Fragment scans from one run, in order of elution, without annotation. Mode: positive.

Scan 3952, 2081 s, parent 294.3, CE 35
249.0 100
250.0 8
173.0 2

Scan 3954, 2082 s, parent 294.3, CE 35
249.1 100
250.0 11

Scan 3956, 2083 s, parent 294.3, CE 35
249.0 100
250.0 9
173.0 2

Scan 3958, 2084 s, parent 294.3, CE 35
249.1 100
250.2 9
173.1 2

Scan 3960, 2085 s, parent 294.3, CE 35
249.0 100
250.0 9
173.1 2

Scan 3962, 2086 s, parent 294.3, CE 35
249.0 100
250.1 8
173.0 2

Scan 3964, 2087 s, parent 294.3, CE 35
249.0 100
250.0 10
173.0 2

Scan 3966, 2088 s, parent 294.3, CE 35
249.1 100
250.1 9
173.1 2

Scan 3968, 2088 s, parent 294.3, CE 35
249.0 100
250.0 9
173.0 2

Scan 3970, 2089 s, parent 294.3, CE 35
249.1 100
250.1 8

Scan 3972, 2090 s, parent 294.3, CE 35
249.1 100
250.1 10
173.0 2

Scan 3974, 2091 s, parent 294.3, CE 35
249.1 100
250.2 7
173.1 3

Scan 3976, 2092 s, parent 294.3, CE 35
249.1 100
250.1 9
173.0 2

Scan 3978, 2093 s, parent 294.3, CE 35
249.0 100
250.2 11
173.2 2

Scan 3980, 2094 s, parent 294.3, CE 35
249.0 100
250.1 7

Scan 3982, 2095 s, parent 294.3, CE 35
249.0 100
250.1 7
173.0 3

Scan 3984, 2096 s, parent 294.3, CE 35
249.1 100
250.2 9

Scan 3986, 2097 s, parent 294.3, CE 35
249.1 100
250.1 10
173.2 2

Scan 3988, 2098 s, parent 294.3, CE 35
249.1 100
250.2 11
173.1 3

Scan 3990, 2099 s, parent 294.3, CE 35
249.1 100
250.2 9

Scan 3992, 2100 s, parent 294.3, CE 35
249.0 100
250.1 11
173.0 2

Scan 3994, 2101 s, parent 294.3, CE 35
249.1 100
250.1 8
173.0 2

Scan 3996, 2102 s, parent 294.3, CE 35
249.0 100
250.0 9

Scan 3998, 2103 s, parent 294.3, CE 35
249.0 100
250.2 9
173.0 3

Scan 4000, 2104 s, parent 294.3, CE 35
249.1 100
250.2 10
173.2 2

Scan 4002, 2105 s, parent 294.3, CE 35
249.1 100
250.1 8
173.1 3

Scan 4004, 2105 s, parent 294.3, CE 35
249.1 100
250.1 6
173.2 2

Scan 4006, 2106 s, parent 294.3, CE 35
249.0 100
250.1 10
173.1 2

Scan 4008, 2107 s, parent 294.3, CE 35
249.1 100
250.1 10

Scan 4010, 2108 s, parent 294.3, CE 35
249.0 100
250.0 10
173.0 2

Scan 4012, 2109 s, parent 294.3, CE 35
249.0 100
250.1 10
173.1 3

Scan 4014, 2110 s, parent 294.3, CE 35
249.0 100
250.0 10
173.1 3

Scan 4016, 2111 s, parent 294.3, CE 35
249.0 100
250.0 9
173.0 2

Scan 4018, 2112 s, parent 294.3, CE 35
249.1 100
250.1 9

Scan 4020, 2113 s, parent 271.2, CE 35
271.1 100
253.3 37
230.0 26
147.1 24
163.3 18
254.1 15
124.1 12
211.1 10
250.4 8
227.9 7
231.6 6
153.9 6
235.2 6
241.8 5
121.4 4
227.2 4
200.3 4
221.3 3
158.2 3
191.0 3
256.4 3
252.4 2

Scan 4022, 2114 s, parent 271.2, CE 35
230.3 100
271.3 86
253.3 49
146.9 48
228.9 38
184.8 35
164.3 27
231.2 27
226.0 21
215.0 21
234.8 20
202.7 19
227.3 18
252.2 17
242.1 15
258.3 14
213.1 13
224.7 10
243.1 10
161.5 10
148.0 9
135.0 9

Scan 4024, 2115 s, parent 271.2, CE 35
271.3 100
254.3 45
230.2 38
229.3 34
231.0 29
127.2 29
226.2 27
141.3 26
124.1 22
248.1 18
95.1 16
255.2 15
163.2 14
253.4 14
211.0 14
173.1 13
207.9 12
109.0 12
201.3 10
183.2 9
175.1 8
161.2 8

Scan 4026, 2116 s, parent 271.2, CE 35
250.8 100
271.4 98
227.2 54
229.1 33
252.5 29
216.3 27
171.4 21
234.9 19
214.1 18
85.0 16
224.8 16
167.2 16
231.2 16
230.2 16
100.1 15
243.3 15
172.1 14
223.1 13
154.3 11
147.1 11
221.3 10
155.1 9

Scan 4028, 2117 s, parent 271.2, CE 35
271.2 100
229.1 55
230.0 43
173.0 36
251.8 25
231.1 25
175.4 23
155.0 19
148.0 17
201.4 15
253.2 13
143.2 13
215.4 11
195.3 11
138.1 10
111.2 9
85.0 8
160.1 8
198.2 7
213.4 7
178.8 7
120.9 7

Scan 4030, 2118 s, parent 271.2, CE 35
271.2 100
249.8 28
230.0 26
253.4 17
244.2 15
135.1 14
217.1 12
258.0 11
110.4 11
239.2 10
127.1 9
155.6 9
213.4 9
234.9 9
149.3 8
163.3 8
194.1 7
243.1 6
254.1 6
147.1 5
187.3 5
183.3 5

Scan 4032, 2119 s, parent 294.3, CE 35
249.0 100
250.0 9
173.0 2

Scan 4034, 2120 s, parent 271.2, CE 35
271.2 100
212.5 29
244.2 28
255.1 24
263.9 23
123.5 18
243.0 17
234.3 16
179.3 15
103.0 15
253.1 14
154.9 14
126.8 12
211.1 11
130.1 11
189.2 10
97.3 9
143.0 8
198.4 8
217.1 7
227.0 4

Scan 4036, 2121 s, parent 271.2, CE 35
271.3 100
230.2 59
254.2 56
261.0 54
249.8 46
253.2 31
147.3 31
252.2 26
217.0 25
154.9 18
148.2 18
251.5 17
229.2 16
255.3 15
211.3 14
237.0 13
247.4 11
159.1 10
125.1 9
235.7 9
127.1 8
241.9 8

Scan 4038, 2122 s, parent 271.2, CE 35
271.1 100
252.9 83
230.1 76
158.3 53
221.2 33
197.4 33
193.8 30
241.2 30
213.3 28
196.2 27
255.2 27
245.0 27
209.3 26
159.1 23
171.1 21
228.8 19
147.2 13
156.3 11
175.9 10
179.2 9
226.3 9
155.1 9

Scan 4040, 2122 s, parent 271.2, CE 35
271.3 100
253.0 91
230.1 71
251.9 59
147.2 53
229.3 50
238.4 39
257.1 36
184.7 33
211.1 22
249.4 17
183.0 16
239.2 15
228.1 14
131.3 11
208.7 11
126.1 11
127.0 10
189.3 10
172.9 10
179.4 9
199.4 9

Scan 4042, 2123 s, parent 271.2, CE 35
253.3 100
271.3 93
230.1 76
258.4 76
224.8 55
190.1 53
220.2 48
211.1 48
230.9 47
96.4 37
156.7 34
229.1 33
213.3 28
248.5 26
171.4 25
148.1 24
93.9 21
238.2 20
173.2 19
147.1 19
189.1 18
156.1 15

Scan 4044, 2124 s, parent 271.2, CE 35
271.1 100
253.2 56
229.2 38
250.4 32
230.2 29
155.2 28
254.2 24
202.3 21
162.4 20
158.3 19
147.2 17
222.1 14
215.5 12
210.5 11
239.3 11
227.0 10
252.5 9
232.1 9
265.9 8
163.3 8
91.4 6
109.2 6

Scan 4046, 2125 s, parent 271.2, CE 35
253.2 100
271.2 78
252.2 58
243.1 40
254.2 31
215.3 29
147.3 28
230.0 27
227.0 26
212.2 23
255.0 21
211.3 18
159.1 17
231.3 13
125.1 10
148.4 9
131.4 9
199.3 9
169.1 9
120.9 9
197.2 7
140.8 7

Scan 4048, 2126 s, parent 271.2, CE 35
271.1 100
253.9 98
215.5 57
234.9 55
230.5 54
253.3 49
208.3 43
247.2 43
136.2 42
221.5 38
255.3 36
213.3 29
229.5 28
109.0 25
254.5 20
226.0 17
132.3 14
231.2 14

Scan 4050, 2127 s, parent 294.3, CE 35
249.1 100
250.2 12
173.1 2

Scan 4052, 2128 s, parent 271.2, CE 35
250.4 100
271.3 95
228.9 48
211.2 45
229.9 44
231.1 37
227.3 36
254.3 33
252.6 23
182.0 13
194.2 13
157.1 13
215.1 11
169.8 11
135.0 10
106.1 9
196.1 8
253.3 8
126.8 7
128.1 6
101.0 5
84.9 5

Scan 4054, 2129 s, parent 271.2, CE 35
225.0 100
255.0 98
229.9 94
271.3 89
147.1 82
268.3 70
247.7 70
158.3 69
229.2 65
170.1 63
226.3 54
173.2 42
85.1 38
121.3 35
212.0 31
253.2 29
239.4 28
211.2 28
107.2 20
215.2 18
196.2 17
82.2 16

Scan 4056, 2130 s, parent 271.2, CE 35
271.3 100
252.9 35
230.1 31
231.1 28
147.1 20
252.0 18
147.9 15
211.1 15
227.1 14
254.3 13
197.4 13
179.3 11
141.1 10
127.1 10
239.2 9
135.0 9
188.1 9
221.1 8
229.0 7
217.1 6
84.9 6
92.0 4

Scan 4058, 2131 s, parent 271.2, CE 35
271.3 100
253.2 92
189.2 39
229.3 32
177.2 29
230.2 26
243.1 25
231.1 24
221.4 22
149.3 21
201.2 19
91.2 15
213.4 15
251.7 14
241.8 14
140.0 10
146.9 10
159.2 9
124.1 8
225.1 7
109.9 7
254.2 6

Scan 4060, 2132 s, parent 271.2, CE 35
271.4 100
253.1 28
230.2 19
215.3 18
242.2 16
224.9 14
254.2 13
213.1 11
171.2 9
109.1 8
246.9 7
214.1 7
161.0 7
211.0 6
226.8 6
197.0 6
212.3 6
174.3 5
157.0 5
244.4 5
95.0 5
231.3 4

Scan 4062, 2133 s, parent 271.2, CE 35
253.1 100
271.3 89
229.2 43
147.0 35
227.5 32
254.2 26
161.6 17
203.0 17
248.8 14
257.2 14
155.2 11
225.1 11
214.4 11
135.0 11
215.4 10
183.1 9
245.1 8
148.9 8
226.1 7
197.7 6
165.2 6
229.9 4

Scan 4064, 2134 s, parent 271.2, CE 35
271.3 100
189.1 66
230.0 51
253.2 50
228.9 24
258.7 23
230.9 22
188.1 21
221.2 19
252.5 18
241.2 18
199.4 16
147.1 16
218.1 12
193.2 12
186.2 12
224.1 11
243.3 10
147.9 10
99.3 9
235.1 9
175.2 8

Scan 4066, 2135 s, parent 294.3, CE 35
249.0 100
250.0 10
172.9 2

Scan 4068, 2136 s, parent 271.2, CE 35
271.3 100
230.1 91
253.1 82
229.0 51
225.1 41
220.0 35
155.1 34
228.3 32
149.5 25
252.2 22
182.8 21
231.0 20
249.7 20
109.1 18
116.1 16
217.8 13
171.6 12
211.2 12
85.1 11
254.1 10
169.2 9
233.8 8

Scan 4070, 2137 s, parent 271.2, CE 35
271.3 100
224.5 60
252.5 33
189.0 23
253.3 22
154.8 20
230.2 18
229.1 16
211.4 15
249.2 15
151.2 12
171.0 10
183.7 10
147.3 10
213.0 9
254.5 9
157.3 8
173.5 7
215.2 6
163.1 6
186.2 6
127.1 6

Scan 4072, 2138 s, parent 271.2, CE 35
271.2 100
230.4 77
225.2 59
147.2 41
211.2 38
229.3 36
253.1 33
215.2 32
159.2 21
190.0 20
175.1 19
183.2 18
242.3 16
192.9 16
216.5 16
250.8 14
148.0 14
226.0 12
137.9 11
161.3 10
215.8 10
201.2 9

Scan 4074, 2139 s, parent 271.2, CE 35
271.3 100
253.0 44
230.2 26
229.2 25
207.1 21
211.3 17
157.5 15
225.3 14
183.3 13
215.3 11
123.2 10
221.0 9
147.1 9
228.2 8
153.0 8
213.2 7
252.2 7
175.2 7
248.1 6
138.7 5
124.2 4
191.1 3

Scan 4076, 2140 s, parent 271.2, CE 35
230.1 100
252.9 62
271.2 54
252.1 40
214.5 28
247.5 27
225.1 21
154.9 17
251.4 15
259.0 14
126.8 13
140.9 13
193.2 12
198.2 9
233.1 8
212.2 7
209.1 5
216.8 4

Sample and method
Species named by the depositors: Arabidopsis thaliana
MS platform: LTQ-FT (Thermo Fisher Scientific)
Sample: ecotype: T87; organism: Arabidopsis thaliana; tissue: culture cell
Dataset: Arabidopsis thaliana T87 culture cell metabolite analysis
